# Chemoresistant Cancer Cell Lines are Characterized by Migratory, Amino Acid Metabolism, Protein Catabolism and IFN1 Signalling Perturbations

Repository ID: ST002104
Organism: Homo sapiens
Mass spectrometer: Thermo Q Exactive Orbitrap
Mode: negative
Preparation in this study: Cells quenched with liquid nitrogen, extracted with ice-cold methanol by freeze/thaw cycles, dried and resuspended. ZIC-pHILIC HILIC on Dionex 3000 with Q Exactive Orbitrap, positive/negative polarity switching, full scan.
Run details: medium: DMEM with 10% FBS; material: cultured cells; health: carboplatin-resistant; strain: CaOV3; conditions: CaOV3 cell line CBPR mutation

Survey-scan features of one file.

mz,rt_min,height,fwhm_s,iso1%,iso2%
116.0715,15.08,6.0e5,7,-,-
509.8213,15.08,5.6e5,6,-,-
357.9741,15.10,1.2e6,12,-,-
439.9113,15.10,1.2e6,9,-,-
487.8611,15.10,8.3e5,14,-,-
358.0608,15.10,8.3e5,8,-,-
649.8448,15.10,7.7e5,11,-,-
623.7432,15.10,6.7e5,9,-,-
394.0371,15.10,6.3e5,6,-,-
403.8563,15.10,6.2e5,6,-,-
314.0969,15.10,6.0e5,7,-,-
593.8236,15.10,5.6e5,7,-,-
190.9548,15.10,5.5e5,14,-,-
341.9031,15.11,2.6e6,11,-,-
391.9062,15.11,2.2e6,9,-,-
477.9073,15.11,1.6e6,10,-,-
267.9757,15.11,1.4e6,11,-,-
261.9627,15.11,1.3e6,12,-,-
399.8620,15.11,1.2e6,11,-,-
102.0558,15.11,1.2e6,10,-,-
505.8283,15.11,8.4e5,15,-,-
459.8200,15.11,6.7e5,6,-,-
541.2839,15.11,5.5e5,7,-,-
283.9448,15.13,3.9e6,10,-,-
265.9786,15.13,3.6e6,13,-,-
371.9425,15.13,2.8e6,10,-,-
343.9001,15.13,2.4e6,11,-,-
447.8670,15.13,1.9e6,10,-,-
449.8643,15.13,1.8e6,11,-,-
325.9343,15.13,1.8e6,11,-,-
495.8729,15.13,1.7e6,11,-,-
401.8588,15.13,1.2e6,8,-,-
431.8991,15.13,1.1e6,12,-,-
441.8524,15.13,1.0e6,9,-,-
497.8702,15.13,9.7e5,12,-,-
439.8543,15.13,9.5e5,9,-,-
429.8483,15.13,8.6e5,5,-,-
252.0099,15.13,7.4e5,7,-,-
359.0448,15.13,6.8e5,8,-,-
128.0352,15.14,4.4e6,13,-,-
313.9844,15.14,4.1e6,12,-,-
379.9556,15.14,3.5e6,12,-,-
323.9372,15.14,2.8e6,11,-,-
437.9138,15.14,2.8e6,10,-,-
285.9418,15.14,2.5e6,10,-,-
419.9481,15.14,2.4e6,12,-,-
485.9195,15.14,2.3e6,11,-,-
429.9016,15.14,1.9e6,12,-,-
333.9474,15.14,1.7e6,11,-,-
507.8263,15.14,1.6e6,15,-,-
383.8928,15.14,1.6e6,11,-,-
543.8795,15.14,1.3e6,12,-,-
373.9402,15.14,1.1e6,11,-,-
263.9600,15.14,1.1e6,11,-,-
591.8859,15.14,1.0e6,14,-,-
601.8401,15.14,9.4e5,10,-,-
555.8286,15.14,9.3e5,12,-,-
345.8978,15.14,8.1e5,10,-,-
595.8243,15.14,7.5e5,10,-,-
415.9326,15.14,7.3e5,8,-,-
465.0097,15.14,7.0e5,5,-,-
518.2801,15.14,5.7e5,5,-,-
389.9079,15.16,3.1e6,12,-,-
381.8955,15.16,1.7e6,13,-,-
553.8333,15.16,1.2e6,8,-,-
488.3077,15.16,1.1e6,41,-,-
565.7853,15.16,7.9e5,12,-,-
547.8187,15.16,7.7e5,11,-,-
719.7546,15.16,7.1e5,5,-,-
613.7897,15.16,6.2e5,10,-,-
603.8353,15.16,5.8e5,10,-,-
430.3431,15.16,5.8e5,7,-,-
489.8580,15.17,9.5e5,13,-,-
189.9425,15.17,7.5e5,15,-,-
218.0199,15.17,7.5e5,7,-,-
319.9215,15.17,6.3e5,10,-,-
729.7087,15.17,5.8e5,6,-,-
483.3261,15.17,5.6e5,6,-,-
535.8657,15.19,8.2e5,11,-,-
554.7585,15.19,7.5e5,14,-,-
730.7108,15.19,6.6e5,13,-,-
451.8628,15.19,5.7e5,12,-,-
381.8406,15.20,1.6e6,15,-,-
182.0431,15.20,1.2e6,12,-,-
286.0598,15.20,9.2e5,12,-,-
624.6902,15.20,8.7e5,9,-,-
382.8109,15.20,8.2e5,12,-,-
295.9063,15.20,7.7e5,9,-,-
472.7723,15.22,1.7e6,18,-,-
359.8066,15.22,9.3e5,15,-,-
488.7691,15.22,8.3e5,7,-,-
487.8057,15.22,8.0e5,16,-,-
551.7392,15.22,6.9e5,9,-,-
530.7318,15.23,2.2e6,13,-,-
558.7733,15.23,1.7e6,11,-,-
512.7651,15.23,1.6e6,13,-,-
441.7972,15.23,1.5e6,10,-,-
662.7402,15.23,1.4e6,15,-,-
682.7055,15.23,1.3e6,14,-,-
302.5333,15.23,1.1e6,15,-,-
